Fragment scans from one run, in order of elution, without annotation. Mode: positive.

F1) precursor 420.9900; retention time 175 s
│ m/z │ Intensität │
│ 106.0525 │ 241 │
│ 108.0445 │ 1000 │
│ 130.0650 │ 410 │
│ 156.0116 │ 72 │
│ 184.0744 │ 74 │
│ 338.9398 │ 68 │
│ 356.9506 │ 216 │
│ 374.9619 │ 878 │
│ 379.9654 │ 340 │
│ 397.9767 │ 258 │

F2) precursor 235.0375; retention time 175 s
│ m/z │ Intensität │
│ 84.9596 │ 39 │
│ 113.9635 │ 138 │
│ 179.1060 │ 35 │
│ 188.9240 │ 60 │
│ 190.0179 │ 39 │
│ 193.9305 │ 249 │
│ 200.0694 │ 146 │
│ 211.9406 │ 208 │
│ 213.0108 │ 36 │
│ 235.0381 │ 1000 │

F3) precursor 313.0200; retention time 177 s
│ m/z │ Intensität │
│ 65.0390 │ 91 │
│ 93.0336 │ 134 │
│ 108.0444 │ 58 │
│ 120.0444 │ 236 │
│ 130.0166 │ 135 │
│ 136.0394 │ 258 │
│ 148.0505 │ 206 │
│ 184.0063 │ 1000 │
│ 185.0097 │ 42 │
│ 248.9003 │ 50 │

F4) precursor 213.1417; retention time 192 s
│ m/z │ Intensität │
│ 84.9599 │ 100 │
│ 90.9033 │ 131 │
│ 129.0478 │ 78 │
│ 131.9298 │ 698 │
│ 141.0008 │ 88 │
│ 145.0429 │ 123 │
│ 149.9404 │ 1000 │
│ 172.9565 │ 269 │
│ 195.1310 │ 75 │
│ 213.1417 │ 350 │

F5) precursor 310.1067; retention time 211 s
│ m/z │ Intensität │
│ 237.2976 │ 65 │
│ 238.0870 │ 408 │
│ 258.0823 │ 68 │
│ 282.0756 │ 309 │
│ 310.1073 │ 1000 │

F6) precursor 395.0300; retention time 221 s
│ m/z │ Intensität │
│ 159.0200 │ 67 │
│ 207.9535 │ 72 │
│ 287.8305 │ 70 │
│ 339.0127 │ 82 │
│ 355.0471 │ 247 │
│ 367.0384 │ 1000 │
│ 368.0370 │ 87 │
│ 370.0273 │ 103 │
│ 385.0482 │ 856 │
│ 390.0540 │ 109 │

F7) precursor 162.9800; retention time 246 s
│ m/z │ Intensität │
│ 80.9452 │ 157 │
│ 82.0139 │ 293 │
│ 84.9596 │ 91 │
│ 100.0244 │ 1000 │
│ 116.9661 │ 139 │
│ 118.0349 │ 282 │
│ 121.9579 │ 336 │
│ 123.0403 │ 200 │
│ 139.9821 │ 521 │
│ 140.0295 │ 180 │

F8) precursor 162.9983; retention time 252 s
│ m/z │ Intensität │
│ 80.9452 │ 121 │
│ 82.0139 │ 252 │
│ 100.0244 │ 1000 │
│ 116.9661 │ 129 │
│ 118.0349 │ 267 │
│ 121.9578 │ 346 │
│ 123.0402 │ 222 │
│ 139.9821 │ 473 │
│ 140.0297 │ 152 │
│ 141.0510 │ 71 │

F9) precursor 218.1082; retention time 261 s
│ m/z │ Intensität │
│ 172.9523 │ 10 │
│ 202.0776 │ 27 │
│ 203.0854 │ 263 │
│ 204.0893 │ 19 │
│ 218.1090 │ 1000 │

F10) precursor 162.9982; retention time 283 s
│ m/z │ Intensität │
│ 80.9316 │ 86 │
│ 80.9451 │ 79 │
│ 82.0139 │ 284 │
│ 100.0244 │ 1000 │
│ 116.9661 │ 113 │
│ 118.0349 │ 334 │
│ 121.9579 │ 471 │
│ 123.0403 │ 263 │
│ 139.9823 │ 349 │
│ 140.0297 │ 163 │

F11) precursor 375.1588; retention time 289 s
│ m/z │ Intensität │
│ 59.9824 │ 72 │
│ 72.9202 │ 64 │
│ 100.1067 │ 76 │
│ 215.9065 │ 75 │
│ 285.1373 │ 443 │
│ 303.1476 │ 119 │
│ 311.1148 │ 333 │
│ 329.1272 │ 1000 │
│ 334.1336 │ 105 │
│ 352.1417 │ 117 │

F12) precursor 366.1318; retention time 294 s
│ m/z │ Intensität │
│ 51.0601 │ 21 │
│ 67.0795 │ 31 │
│ 223.8774 │ 29 │
│ 323.1092 │ 191 │
│ 324.1104 │ 903 │
│ 325.1133 │ 133 │
│ 366.1313 │ 1000 │

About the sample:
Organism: Mus musculus
Mass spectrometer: Q Exactive
Preparation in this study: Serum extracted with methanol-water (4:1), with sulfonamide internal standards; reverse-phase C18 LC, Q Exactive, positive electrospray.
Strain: C57BL/6N
Method: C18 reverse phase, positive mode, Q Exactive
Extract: methanol-water (4:1)
Material: serum
Study: ONR Primary - plasma
Tags: sleep, GNPS, plasma, metabolomics
